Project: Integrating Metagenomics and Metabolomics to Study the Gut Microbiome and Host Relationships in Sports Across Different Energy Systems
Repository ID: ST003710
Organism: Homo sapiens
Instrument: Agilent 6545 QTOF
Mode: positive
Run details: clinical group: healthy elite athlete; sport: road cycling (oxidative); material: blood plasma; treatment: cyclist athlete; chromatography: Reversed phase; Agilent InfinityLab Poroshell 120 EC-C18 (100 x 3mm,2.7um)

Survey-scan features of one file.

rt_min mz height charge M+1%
15.99 281.248 3.1e4 1 25
15.99 474.314 1.3e4 1 31
15.99 557.457 1.1e4 1 38
16.07 469.390 2.5e4 1 35
16.09 810.602 2.8e5 - -
16.09 796.618 2.7e4 - -
16.09 491.372 1.3e4 1 34
16.11 577.484 1.7e4 1 40
16.12 808.584 3.3e5 1 39
16.12 828.554 2.2e5 1 50
16.12 832.585 1.0e5 1 46
16.12 804.554 8.2e4 1 50
16.12 725.558 6.6e4 1 41
16.12 834.601 4.6e4 1 41
16.12 831.571 2.4e4 - -
16.12 798.543 2.2e4 1 49
16.12 766.537 2.0e4 1 48
16.12 822.542 1.6e4 1 56
16.12 790.576 1.3e4 - -
16.12 824.557 1.3e4 1 52
16.12 818.604 1.3e4 1 61
16.12 816.591 1.3e4 1 46
16.12 615.461 1.3e4 1 39
16.12 575.468 1.2e4 - -
16.12 339.183 1.1e4 - -
16.12 833.649 1.0e4 - -
16.14 797.623 1.5e4 1 46
16.14 746.604 1.4e4 - -
16.14 593.479 9.9e3 - -
16.16 784.587 4.9e5 1 45
16.16 811.606 1.3e5 1 47
16.16 761.648 3.7e4 - -
16.16 811.667 3.2e4 1 55
16.17 745.559 2.3e4 - -
16.24 563.429 5.5e4 1 36
16.24 281.248 3.3e4 1 20
16.25 310.311 1.9e4 1 24
16.25 623.453 1.3e4 2 63
16.27 772.588 2.5e4 - -
16.27 518.370 2.1e4 1 26
